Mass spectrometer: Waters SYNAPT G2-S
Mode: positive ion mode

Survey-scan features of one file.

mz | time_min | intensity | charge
279.093 | 0.09 | 3.0e2 | -
279.092 | 0.16 | 3.4e2 | -
171.113 | 0.16 | 2.8e2 | -
279.093 | 0.27 | 3.0e2 | -
279.090 | 0.33 | 2.4e2 | 1
279.093 | 0.41 | 2.5e2 | -
279.093 | 0.48 | 3.4e2 | -
279.092 | 0.51 | 2.7e2 | -
279.093 | 0.53 | 2.6e2 | -
279.093 | 0.61 | 2.9e2 | -
147.011 | 0.72 | 4.8e2 | 1
279.094 | 0.77 | 2.7e2 | -
279.094 | 0.84 | 2.8e2 | 1
124.039 | 1.05 | 2.5e2 | -
279.093 | 1.28 | 2.7e2 | -
279.094 | 1.36 | 2.5e2 | -
273.183 | 1.36 | 2.4e2 | -
279.093 | 1.55 | 3.1e2 | -
273.181 | 1.62 | 2.6e2 | -
279.095 | 1.64 | 2.7e2 | -
279.093 | 1.77 | 3.3e2 | -
279.093 | 1.83 | 2.5e2 | -
273.182 | 1.94 | 2.5e2 | -
279.093 | 2.03 | 2.6e2 | -
279.093 | 2.06 | 3.2e2 | -
104.993 | 2.19 | 2.5e2 | -
186.995 | 2.20 | 2.4e2 | -
279.096 | 2.35 | 2.6e2 | -
279.092 | 2.41 | 2.6e2 | -
263.055 | 2.52 | 2.6e2 | -
279.093 | 2.61 | 3.5e2 | -
277.033 | 2.66 | 2.5e2 | -
277.037 | 2.66 | 4.1e2 | 1
279.095 | 2.78 | 3.0e2 | -
279.096 | 2.83 | 3.8e2 | -
279.096 | 2.85 | 3.2e2 | -
279.095 | 2.96 | 3.1e2 | -
171.150 | 2.98 | 2.8e2 | -
279.093 | 3.26 | 4.2e2 | -
273.178 | 3.34 | 2.5e2 | -
279.091 | 3.40 | 2.6e2 | -
273.179 | 3.48 | 2.4e2 | -
279.095 | 3.48 | 2.5e2 | -
279.095 | 3.55 | 2.8e2 | -
161.025 | 3.57 | 3.0e2 | -
279.094 | 3.62 | 3.4e2 | -
279.094 | 3.72 | 4.1e2 | -
273.184 | 3.84 | 2.4e2 | -
279.093 | 3.96 | 3.1e2 | -
263.055 | 3.96 | 2.5e2 | -
273.180 | 4.13 | 3.2e2 | -
279.094 | 4.16 | 3.2e2 | -
201.019 | 4.28 | 3.4e2 | -
279.094 | 4.28 | 2.9e2 | -
279.096 | 4.34 | 2.4e2 | -
273.183 | 4.40 | 2.4e2 | -
161.027 | 4.41 | 2.7e2 | -
161.028 | 4.43 | 2.5e2 | -
230.053 | 4.48 | 2.6e2 | -
279.094 | 4.49 | 3.0e2 | -
279.094 | 4.55 | 3.0e2 | -
161.027 | 4.56 | 2.4e2 | -
279.095 | 4.58 | 2.9e2 | -
273.180 | 4.66 | 2.5e2 | -
279.093 | 4.70 | 2.9e2 | -
161.027 | 4.76 | 3.1e2 | -
273.181 | 4.78 | 2.7e2 | -
69.034 | 4.78 | 2.6e2 | -
230.054 | 4.91 | 2.7e2 | -
69.034 | 4.91 | 2.4e2 | -
161.026 | 4.92 | 2.6e2 | -
279.096 | 4.97 | 3.2e2 | -
279.094 | 4.99 | 3.0e2 | -
230.053 | 5.00 | 2.7e2 | -
273.182 | 5.01 | 2.7e2 | -
230.054 | 5.05 | 2.9e2 | -
187.145 | 5.09 | 2.7e2 | -
161.027 | 5.11 | 2.4e2 | -
351.197 | 5.11 | 2.4e2 | -
279.093 | 5.12 | 2.8e2 | -
273.181 | 5.14 | 2.7e2 | -
279.093 | 5.18 | 3.4e2 | 1
230.052 | 5.20 | 3.0e2 | -
279.096 | 5.23 | 2.7e2 | -
230.052 | 5.31 | 2.7e2 | -
279.093 | 5.34 | 3.4e2 | -
187.144 | 5.35 | 2.4e2 | -
351.197 | 5.50 | 2.8e2 | -
279.094 | 5.52 | 3.4e2 | -
161.027 | 5.53 | 2.7e2 | -
279.097 | 5.56 | 2.8e2 | -
230.052 | 5.58 | 2.9e2 | 1
187.145 | 5.58 | 2.9e2 | -
230.053 | 5.65 | 2.9e2 | -
161.026 | 5.66 | 2.6e2 | -
230.053 | 5.72 | 2.7e2 | -
161.027 | 5.73 | 2.9e2 | -
189.059 | 5.74 | 2.8e2 | -
273.181 | 5.76 | 2.4e2 | -
279.094 | 5.77 | 3.4e2 | 1
230.051 | 5.87 | 3.9e2 | -
161.026 | 5.88 | 3.2e2 | -
273.182 | 5.94 | 2.7e2 | -
230.056 | 5.95 | 2.6e2 | -
187.145 | 5.99 | 3.4e2 | -
230.052 | 6.00 | 2.7e2 | -
165.021 | 6.04 | 2.7e2 | -
273.180 | 6.04 | 2.5e2 | -
189.058 | 6.07 | 2.4e2 | -
161.027 | 6.14 | 3.5e2 | -
279.094 | 6.18 | 4.5e2 | -
351.197 | 6.22 | 2.6e2 | -
148.013 | 6.27 | 2.7e2 | -
351.193 | 6.27 | 2.7e2 | -
187.145 | 6.30 | 3.5e2 | -
351.197 | 6.31 | 2.5e2 | -
351.195 | 6.36 | 3.1e2 | 1
187.145 | 6.41 | 2.6e2 | -
230.053 | 6.41 | 2.5e2 | -
148.014 | 6.42 | 2.5e2 | -
189.059 | 6.44 | 3.3e2 | -
161.027 | 6.48 | 3.1e2 | -
408.215 | 6.49 | 2.8e2 | -
279.092 | 6.49 | 3.8e2 | -
279.095 | 6.50 | 3.6e2 | -
407.222 | 6.51 | 2.4e2 | -
187.146 | 6.53 | 2.6e2 | -
230.053 | 6.55 | 2.7e2 | -
279.094 | 6.56 | 2.8e2 | -
165.022 | 6.57 | 2.4e2 | -
407.220 | 6.58 | 2.4e2 | -
148.013 | 6.61 | 3.3e2 | -
69.034 | 6.61 | 3.0e2 | -
279.097 | 6.62 | 2.7e2 | -
189.058 | 6.66 | 3.3e2 | -
161.027 | 6.70 | 4.0e2 | -
423.220 | 6.71 | 2.4e2 | -
230.053 | 6.73 | 3.2e2 | -
407.222 | 6.74 | 3.5e2 | -
279.095 | 6.74 | 3.3e2 | -
273.183 | 6.76 | 2.6e2 | -
165.022 | 6.76 | 2.4e2 | -
279.091 | 6.76 | 2.9e2 | -
266.104 | 6.77 | 3.1e2 | -
351.195 | 6.78 | 4.7e2 | -
407.222 | 6.79 | 3.0e2 | -
69.034 | 6.79 | 3.1e2 | -
161.027 | 6.79 | 3.0e2 | -
279.091 | 6.80 | 2.5e2 | -
189.058 | 6.82 | 2.6e2 | -
231.634 | 6.87 | 2.4e2 | 2
161.027 | 6.88 | 3.7e2 | -
98.976 | 6.91 | 2.7e2 | -
423.215 | 6.92 | 3.3e2 | -
279.094 | 6.93 | 3.6e2 | -
351.196 | 6.96 | 4.0e2 | -
161.026 | 6.96 | 3.7e2 | -
351.195 | 6.99 | 4.8e2 | -
266.107 | 6.99 | 2.6e2 | -
279.092 | 7.00 | 2.7e2 | -
161.027 | 7.01 | 3.9e2 | -
407.220 | 7.01 | 2.7e2 | -
279.095 | 7.02 | 2.9e2 | -
408.219 | 7.05 | 4.0e2 | -
407.222 | 7.08 | 2.8e2 | -
149.008 | 7.09 | 2.4e2 | -
266.107 | 7.10 | 2.9e2 | -
279.094 | 7.12 | 3.3e2 | -
230.054 | 7.13 | 2.4e2 | -
111.092 | 7.13 | 2.4e2 | -
165.022 | 7.14 | 2.6e2 | -
279.094 | 7.16 | 3.7e2 | -
230.054 | 7.18 | 2.9e2 | -
367.190 | 7.19 | 2.4e2 | -
161.027 | 7.21 | 3.6e2 | -
230.051 | 7.21 | 3.0e2 | -
408.223 | 7.21 | 2.4e2 | -
69.034 | 7.21 | 3.4e2 | -
408.217 | 7.23 | 3.3e2 | -
165.022 | 7.23 | 2.5e2 | -
407.220 | 7.23 | 3.8e2 | -
189.058 | 7.23 | 4.2e2 | -
279.094 | 7.25 | 3.5e2 | -
266.107 | 7.26 | 2.8e2 | -
231.635 | 7.27 | 3.2e2 | -
423.215 | 7.27 | 2.5e2 | -
408.214 | 7.27 | 2.5e2 | -
266.105 | 7.28 | 3.9e2 | -
189.058 | 7.28 | 3.1e2 | -
148.012 | 7.28 | 2.8e2 | -
407.222 | 7.31 | 3.1e2 | -
165.022 | 7.34 | 2.8e2 | -
266.106 | 7.34 | 2.7e2 | -
432.254 | 7.34 | 2.6e2 | -
423.215 | 7.35 | 3.3e2 | -
210.112 | 7.38 | 2.4e2 | -
279.094 | 7.39 | 2.9e2 | -
230.055 | 7.40 | 2.6e2 | -
69.034 | 7.41 | 2.7e2 | -
407.221 | 7.46 | 4.2e2 | -
279.094 | 7.46 | 3.6e2 | -
367.190 | 7.46 | 2.9e2 | -
69.034 | 7.47 | 2.8e2 | -
266.106 | 7.48 | 3.6e2 | -
210.113 | 7.48 | 2.8e2 | -
408.221 | 7.49 | 3.1e2 | -
423.214 | 7.51 | 3.0e2 | 1
408.215 | 7.51 | 2.8e2 | -
367.191 | 7.53 | 2.8e2 | -
187.145 | 7.53 | 2.5e2 | -
230.052 | 7.56 | 3.0e2 | -
230.055 | 7.60 | 2.6e2 | -
237.636 | 7.60 | 3.8e2 | -
407.221 | 7.61 | 4.5e2 | 1
231.637 | 7.62 | 2.8e2 | -
170.129 | 7.62 | 2.7e2 | -
409.217 | 7.63 | 2.8e2 | -
189.057 | 7.63 | 2.4e2 | -
230.052 | 7.63 | 2.9e2 | -
434.231 | 7.64 | 2.6e2 | -
210.109 | 7.65 | 3.0e2 | -
266.105 | 7.67 | 3.6e2 | -
69.034 | 7.67 | 4.7e2 | -
237.637 | 7.67 | 2.9e2 | -
231.633 | 7.67 | 2.6e2 | -
189.058 | 7.68 | 3.2e2 | -
432.250 | 7.69 | 2.5e2 | -
408.223 | 7.71 | 3.0e2 | -
187.145 | 7.71 | 2.4e2 | -
230.053 | 7.73 | 3.4e2 | -
170.130 | 7.74 | 2.4e2 | -
355.130 | 7.74 | 2.4e2 | -
279.094 | 7.77 | 4.1e2 | -
266.105 | 7.78 | 3.4e2 | -
231.635 | 7.78 | 3.2e2 | -
230.050 | 7.79 | 2.9e2 | -
161.027 | 7.80 | 4.7e2 | -
230.052 | 7.80 | 3.2e2 | -
210.111 | 7.82 | 2.4e2 | -
407.219 | 7.83 | 4.1e2 | 1
279.095 | 7.84 | 3.2e2 | -
170.130 | 7.84 | 2.6e2 | -
432.253 | 7.85 | 2.6e2 | -
189.059 | 7.86 | 2.8e2 | -
423.215 | 7.87 | 3.0e2 | -
279.096 | 7.89 | 2.7e2 | -
433.239 | 7.90 | 3.0e2 | -
423.214 | 7.90 | 2.9e2 | -
231.635 | 7.90 | 2.8e2 | -
279.094 | 7.93 | 4.5e2 | -
148.012 | 7.93 | 2.9e2 | -
165.023 | 7.93 | 2.9e2 | -
266.106 | 7.94 | 3.4e2 | -
237.636 | 7.95 | 2.4e2 | -
432.253 | 8.00 | 3.3e2 | -
231.638 | 8.04 | 3.1e2 | -
237.634 | 8.04 | 2.7e2 | -
266.108 | 8.04 | 2.8e2 | -
165.022 | 8.07 | 2.6e2 | -
237.637 | 8.07 | 2.8e2 | -
230.050 | 8.07 | 2.8e2 | -
279.094 | 8.08 | 3.8e2 | -
279.092 | 8.09 | 2.7e2 | -
189.059 | 8.11 | 3.9e2 | -
266.105 | 8.11 | 2.9e2 | -
408.214 | 8.11 | 3.4e2 | -
433.257 | 8.11 | 2.4e2 | -
237.635 | 8.13 | 3.5e2 | -
423.216 | 8.13 | 2.8e2 | -
432.250 | 8.13 | 3.5e2 | -
148.013 | 8.15 | 2.8e2 | -
189.059 | 8.16 | 3.1e2 | -
279.092 | 8.16 | 3.1e2 | -
423.219 | 8.17 | 2.9e2 | -
231.635 | 8.17 | 3.5e2 | -
433.238 | 8.18 | 2.9e2 | -
231.638 | 8.21 | 2.6e2 | -
408.215 | 8.22 | 3.5e2 | 1
477.262 | 8.23 | 3.3e2 | 1
262.164 | 8.23 | 2.6e2 | -
434.234 | 8.24 | 2.7e2 | -
237.635 | 8.26 | 3.2e2 | -
395.266 | 8.26 | 2.5e2 | -
268.161 | 8.26 | 3.2e2 | -
408.221 | 8.29 | 4.5e2 | -
165.022 | 8.29 | 3.2e2 | -
148.013 | 8.29 | 3.2e2 | -
423.220 | 8.29 | 2.4e2 | -
355.130 | 8.29 | 2.4e2 | -
407.220 | 8.30 | 4.4e2 | -
231.636 | 8.30 | 4.5e2 | -
434.231 | 8.31 | 2.9e2 | -
266.106 | 8.31 | 3.4e2 | -
230.053 | 8.32 | 3.8e2 | -
189.058 | 8.35 | 4.0e2 | -
477.261 | 8.35 | 3.0e2 | 1
200.129 | 8.37 | 2.8e2 | -
434.233 | 8.37 | 2.6e2 | -
432.252 | 8.39 | 3.2e2 | -
262.161 | 8.39 | 2.7e2 | -
408.221 | 8.44 | 4.7e2 | 1
231.635 | 8.44 | 4.0e2 | -
237.635 | 8.45 | 3.6e2 | -
477.264 | 8.47 | 3.5e2 | 1
433.236 | 8.48 | 2.5e2 | -
230.056 | 8.48 | 2.4e2 | -
189.057 | 8.49 | 3.5e2 | -
433.236 | 8.49 | 3.4e2 | -
230.052 | 8.51 | 2.7e2 | -
237.637 | 8.52 | 2.7e2 | -
432.253 | 8.53 | 3.2e2 | 1
266.105 | 8.53 | 2.8e2 | -
408.225 | 8.55 | 2.8e2 | -
432.249 | 8.56 | 3.6e2 | -
165.022 | 8.57 | 2.6e2 | -
231.636 | 8.58 | 4.7e2 | -
279.093 | 8.59 | 3.6e2 | -
477.261 | 8.60 | 2.7e2 | -
433.235 | 8.61 | 2.8e2 | -
266.104 | 8.65 | 2.4e2 | -
477.270 | 8.65 | 2.4e2 | -
432.251 | 8.66 | 3.5e2 | -
433.239 | 8.66 | 3.4e2 | -
230.053 | 8.67 | 4.2e2 | -
268.160 | 8.67 | 3.3e2 | -
434.235 | 8.67 | 2.9e2 | -
165.022 | 8.69 | 3.5e2 | -
266.108 | 8.69 | 4.1e2 | -
477.261 | 8.70 | 3.3e2 | -
266.105 | 8.70 | 2.6e2 | -
291.137 | 8.72 | 2.4e2 | -
279.092 | 8.72 | 2.9e2 | -
477.265 | 8.72 | 2.7e2 | -
161.027 | 8.73 | 4.4e2 | -
432.253 | 8.73 | 4.3e2 | 1
433.237 | 8.74 | 3.9e2 | 1
463.247 | 8.74 | 2.9e2 | -
449.233 | 8.74 | 2.7e2 | -
230.049 | 8.75 | 3.2e2 | -
409.221 | 8.76 | 2.7e2 | -
148.013 | 8.76 | 3.2e2 | -
432.257 | 8.76 | 3.2e2 | -
149.008 | 8.76 | 2.6e2 | -
279.095 | 8.77 | 3.6e2 | -
165.022 | 8.79 | 4.2e2 | -
266.106 | 8.79 | 2.4e2 | -
479.242 | 8.80 | 2.5e2 | -
463.246 | 8.80 | 2.5e2 | -
325.196 | 8.81 | 2.6e2 | -
189.059 | 8.82 | 4.7e2 | -
434.231 | 8.82 | 2.4e2 | -
165.022 | 8.83 | 3.7e2 | -
291.139 | 8.83 | 2.8e2 | -
432.253 | 8.87 | 4.1e2 | -
434.236 | 8.87 | 2.8e2 | -
268.163 | 8.87 | 2.6e2 | -
231.636 | 8.88 | 3.7e2 | -
262.162 | 8.89 | 3.1e2 | -
463.250 | 8.90 | 3.6e2 | -
148.012 | 8.91 | 3.9e2 | -
231.636 | 8.92 | 4.3e2 | -
262.163 | 8.92 | 2.7e2 | -
200.130 | 8.93 | 2.6e2 | -
449.230 | 8.95 | 2.9e2 | -
477.265 | 8.96 | 3.7e2 | -
355.134 | 8.97 | 3.1e2 | -
434.239 | 8.97 | 2.7e2 | -
306.139 | 8.98 | 2.4e2 | -
433.237 | 8.99 | 3.1e2 | -
463.252 | 8.99 | 2.6e2 | -
148.013 | 9.00 | 3.1e2 | -
260.164 | 9.00 | 2.8e2 | -
262.163 | 9.00 | 2.8e2 | -
266.106 | 9.00 | 3.0e2 | -
433.236 | 9.01 | 4.4e2 | -
477.262 | 9.01 | 3.2e2 | -
237.636 | 9.02 | 3.8e2 | -
268.163 | 9.05 | 2.8e2 | -
434.237 | 9.05 | 2.4e2 | -
262.163 | 9.09 | 3.5e2 | -
449.230 | 9.09 | 3.2e2 | -
434.234 | 9.09 | 2.6e2 | -
333.149 | 9.09 | 2.5e2 | -
448.251 | 9.09 | 2.4e2 | -
463.245 | 9.09 | 2.4e2 | -
355.130 | 9.10 | 2.7e2 | -
230.049 | 9.11 | 2.7e2 | -
432.256 | 9.13 | 2.7e2 | -
449.229 | 9.13 | 2.5e2 | -
148.013 | 9.14 | 3.1e2 | -
352.197 | 9.14 | 2.7e2 | -
409.219 | 9.14 | 2.7e2 | -
449.234 | 9.14 | 2.8e2 | -
355.132 | 9.15 | 3.5e2 | -
433.241 | 9.15 | 2.4e2 | -
463.249 | 9.18 | 3.1e2 | -
449.230 | 9.20 | 3.8e2 | -
408.213 | 9.20 | 3.8e2 | -
262.162 | 9.20 | 3.2e2 | -
266.104 | 9.21 | 3.2e2 | -
